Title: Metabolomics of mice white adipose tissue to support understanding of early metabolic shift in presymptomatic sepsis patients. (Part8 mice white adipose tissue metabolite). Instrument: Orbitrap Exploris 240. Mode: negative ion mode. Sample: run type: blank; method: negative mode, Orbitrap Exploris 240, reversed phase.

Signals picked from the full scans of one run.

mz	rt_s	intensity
535.807	553	3.4e4
206.979	553	3.3e4
171.886	553	3.3e4
217.859	553	3.0e4
355.849	553	2.9e4
211.925	553	2.8e4
608.737	553	2.5e4
177.962	553	2.5e4
271.874	554	4.8e4
299.825	554	3.4e4
159.887	554	3.0e4
256.921	555	3.2e4
244.884	555	3.1e4
490.132	555	5.0e4
624.707	555	4.0e4
738.768	555	3.8e4
404.954	555	2.9e4
522.777	555	2.7e4
510.133	556	9.8e4
520.162	556	8.9e4
423.075	556	7.6e4
436.046	556	6.8e4
472.071	556	5.7e4
349.867	556	5.6e4
396.077	556	4.5e4
573.789	556	3.5e4
288.937	556	3.2e4
147.942	556	3.0e4
621.766	556	2.5e4
431.107	557	9.3e4
699.962	557	9.3e4
476.088	557	8.8e4
470.074	557	8.6e4
564.061	557	8.2e4
434.049	557	7.4e4
461.179	557	4.6e4
186.934	557	4.4e4
466.124	557	4.2e4
406.105	557	4.0e4
189.940	557	3.6e4
482.101	557	3.5e4
468.816	557	3.3e4
174.951	557	3.1e4
511.829	557	5.3e4
131.944	557	3.1e4
305.861	558	4.2e4
744.784	558	2.9e4
408.843	558	2.5e4
250.145	558	1.0e5
266.896	558	4.9e4
474.781	559	4.4e4
308.864	559	4.4e4
550.800	559	3.0e4
488.778	559	2.7e4
206.855	559	2.6e4
444.879	559	2.5e4
611.718	559	2.5e4
327.906	560	4.2e4
511.819	560	3.6e4
321.872	560	3.4e4
327.180	560	3.2e4
616.767	560	3.0e4
312.836	560	5.8e4
489.825	560	4.6e4
414.851	560	3.9e4
235.827	560	3.8e4
187.889	560	3.5e4
597.790	560	3.4e4
328.891	560	2.7e4
142.929	562	4.0e4
246.908	562	3.8e4
654.805	562	3.7e4
159.947	562	2.8e4
522.776	562	2.8e4
393.894	562	4.5e4
173.876	562	3.1e4
343.893	562	3.0e4
325.907	563	3.8e4
463.890	563	3.5e4
660.825	563	3.5e4
318.872	563	3.4e4
756.740	563	3.3e4
256.868	563	3.0e4
191.937	563	2.9e4
394.818	563	2.6e4
294.954	564	4.2e4
357.922	564	3.2e4
404.954	564	3.2e4
608.735	564	2.6e4
573.789	564	4.5e4
390.872	564	3.9e4
678.797	564	3.5e4
538.826	564	3.1e4
186.114	564	3.1e4
355.849	565	3.5e4
251.938	565	3.4e4
342.825	565	3.4e4
156.895	565	3.3e4
191.946	565	2.8e4
554.773	565	2.6e4
361.167	566	6.3e4
429.154	566	4.7e4
162.934	566	4.0e4
251.915	566	4.0e4
203.074	566	3.7e4
131.944	566	3.7e4
454.135	566	3.2e4
214.880	566	3.2e4
178.961	566	3.2e4
217.872	566	3.1e4
177.962	566	2.6e4
222.950	566	1.1e5
482.167	566	7.4e4
378.157	566	6.8e4
83.931	566	5.5e4
86.947	566	4.8e4
426.829	566	4.6e4
201.867	566	4.2e4
285.853	566	3.5e4
177.952	566	3.4e4
260.902	566	2.9e4
259.872	566	2.9e4
471.115	567	1.1e5
619.767	567	5.5e4
512.118	567	4.4e4
263.866	567	4.3e4
262.858	567	3.8e4
320.834	567	3.6e4
127.867	567	3.2e4
275.879	567	3.1e4
679.705	567	2.6e4
410.162	568	1.1e5
461.159	568	1.0e5
675.078	568	7.5e4
607.090	568	7.5e4
502.224	568	5.3e4
384.874	568	4.6e4
199.887	568	4.5e4
753.020	568	3.4e4
348.839	568	3.2e4
493.819	568	3.1e4
309.174	568	3.0e4
450.842	568	2.7e4
539.102	568	8.7e4
478.777	568	5.6e4
529.147	568	4.4e4
218.952	568	4.2e4
497.850	568	4.0e4
414.851	568	3.8e4
407.879	568	3.6e4
147.935	568	3.5e4
494.815	568	3.0e4
502.135	568	2.9e4
147.942	568	2.9e4
492.195	569	8.3e4
102.934	569	8.3e4
214.926	569	4.3e4
230.905	569	4.2e4
118.993	569	4.1e4
302.874	569	3.9e4
494.193	569	3.8e4
159.887	569	3.8e4
535.807	569	3.7e4
250.884	569	3.6e4
484.163	570	4.8e4
202.929	570	4.1e4
673.742	570	4.0e4
617.767	570	3.9e4
570.121	570	2.7e4
403.850	570	2.7e4
164.836	570	5.8e4
181.908	570	5.2e4
173.876	570	3.9e4
119.033	570	3.6e4
305.870	570	3.3e4
235.827	571	4.9e4
228.897	571	4.1e4
159.947	571	4.0e4
284.878	571	3.9e4
166.994	571	3.2e4
130.940	571	2.8e4
126.905	571	2.6e4
660.710	571	2.5e4
101.981	572	4.2e4
330.899	572	3.5e4
530.792	572	4.5e4
178.904	572	3.4e4
159.008	572	2.8e4
136.892	572	2.7e4
617.358	573	1.1e5
417.849	573	3.3e4
172.894	574	3.8e4
365.884	574	3.7e4
128.871	574	2.8e4
314.848	574	2.7e4
186.114	574	2.7e4
538.801	574	4.5e4
288.936	574	3.8e4
344.864	574	3.8e4
195.904	574	3.2e4
